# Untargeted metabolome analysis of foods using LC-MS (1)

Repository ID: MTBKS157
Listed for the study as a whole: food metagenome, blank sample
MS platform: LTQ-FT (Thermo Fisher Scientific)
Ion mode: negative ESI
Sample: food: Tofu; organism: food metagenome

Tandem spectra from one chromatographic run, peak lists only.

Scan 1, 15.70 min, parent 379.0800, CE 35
{(217.0424, 9); (341.1702, 100); (342.1527, 19); (343.0922, 10)}

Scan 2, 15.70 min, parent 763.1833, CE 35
{(383.2338, 7); (443.0453, 11); (503.4258, 5); (601.0530, 12); (665.2986, 100); (745.3058, 7)}

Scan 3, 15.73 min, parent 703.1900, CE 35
{(665.2891, 100); (666.2643, 76); (667.3371, 23)}

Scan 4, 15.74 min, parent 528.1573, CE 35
{(185.8788, 100); (245.7961, 14); (340.9648, 36); (342.2898, 6); (392.2222, 5); (396.1630, 10); (460.3218, 7); (482.0955, 17); (484.1807, 77); (492.0752, 8)}

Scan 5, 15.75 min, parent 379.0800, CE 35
{(217.0677, 11); (341.1464, 100); (342.1015, 19); (343.2261, 9)}

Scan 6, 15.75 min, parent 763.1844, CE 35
{(322.9057, 5); (341.4150, 6); (420.9614, 15); (601.3734, 12); (665.1952, 100); (745.4195, 10)}

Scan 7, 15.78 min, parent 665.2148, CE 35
{(221.0044, 4); (323.0545, 11); (341.0374, 22); (383.2023, 100); (443.0049, 18); (485.2078, 30)}

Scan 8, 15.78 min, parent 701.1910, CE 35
{(503.1235, 4); (665.2874, 100); (666.3151, 58); (667.2610, 20)}

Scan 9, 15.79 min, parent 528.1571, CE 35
{(186.0567, 73); (245.8224, 8); (341.2086, 26); (378.2646, 5); (413.9788, 5); (430.3689, 5); (484.1137, 100); (490.6578, 4); (510.1033, 12)}

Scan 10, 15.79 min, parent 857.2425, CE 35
{(410.8082, 16); (514.8832, 19); (666.4150, 17); (668.1530, 50); (669.5960, 44); (670.2447, 100); (710.0089, 22); (724.2853, 28); (782.8370, 28); (821.4767, 91)}

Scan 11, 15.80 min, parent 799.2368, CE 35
{(288.2673, 7); (411.9412, 30); (633.9764, 22); (665.6353, 42); (709.4966, 26); (727.9489, 17); (731.1971, 9); (739.8939, 33); (778.0159, 100); (781.0782, 12)}

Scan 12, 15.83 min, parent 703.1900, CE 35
{(665.3146, 100); (666.3134, 77); (667.3022, 23)}

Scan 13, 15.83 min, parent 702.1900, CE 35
{(665.2994, 100); (666.2756, 45)}

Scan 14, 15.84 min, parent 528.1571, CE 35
{(185.9794, 65); (306.3702, 6); (341.1990, 35); (366.0444, 22); (396.1869, 12); (455.2388, 5); (481.9819, 21); (484.0953, 100); (492.0735, 25); (509.8135, 12)}

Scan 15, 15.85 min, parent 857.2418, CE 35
{(627.2518, 30); (650.3922, 100); (726.7603, 84); (815.4253, 35); (819.3954, 32); (821.0803, 78); (839.0283, 41)}

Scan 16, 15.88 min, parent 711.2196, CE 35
{(665.2620, 100)}

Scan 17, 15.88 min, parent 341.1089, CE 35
{(112.9563, 16); (118.9129, 13); (124.8767, 5); (130.9492, 8); (143.0246, 17); (160.9702, 22); (179.0005, 100)}

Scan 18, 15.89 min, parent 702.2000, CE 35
{(665.2625, 100); (666.3299, 33)}

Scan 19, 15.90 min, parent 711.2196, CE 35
{(579.2437, 73); (666.3417, 49); (667.3398, 100)}

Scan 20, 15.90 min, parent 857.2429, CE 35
{(430.7234, 28); (504.0690, 57); (575.1439, 55); (666.9760, 38); (667.6064, 39); (765.3553, 90); (793.0319, 26); (795.5300, 78); (811.1686, 100); (821.4681, 32)}

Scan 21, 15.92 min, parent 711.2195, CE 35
{(665.3154, 100)}

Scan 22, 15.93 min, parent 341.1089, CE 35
{(100.9646, 8); (112.9664, 18); (118.9811, 10); (130.9603, 11); (142.9964, 19); (160.9615, 22); (179.0098, 100)}

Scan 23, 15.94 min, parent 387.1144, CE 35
{(341.2055, 100)}

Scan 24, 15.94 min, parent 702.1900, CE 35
{(665.2524, 100); (666.2562, 33)}

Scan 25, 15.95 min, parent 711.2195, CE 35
{(356.2661, 24); (525.5539, 29); (539.3282, 16); (571.1337, 14); (666.2252, 63); (667.3327, 100); (668.1075, 54); (669.4644, 14); (670.8599, 24); (696.0247, 16)}

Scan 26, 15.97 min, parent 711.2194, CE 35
{(665.3456, 100)}

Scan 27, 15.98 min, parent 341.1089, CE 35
{(100.9964, 7); (112.9815, 18); (118.9268, 22); (130.9928, 7); (142.9384, 20); (160.9632, 18); (179.0140, 100)}

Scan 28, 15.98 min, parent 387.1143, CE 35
{(341.1802, 100)}

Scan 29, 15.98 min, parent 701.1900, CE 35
{(665.2720, 100)}

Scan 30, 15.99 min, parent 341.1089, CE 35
{(112.9045, 16); (114.0049, 12); (119.0571, 8); (130.9669, 13); (143.0244, 16); (144.0447, 16); (161.0351, 24); (162.0754, 20); (178.9933, 100); (179.9826, 49)}
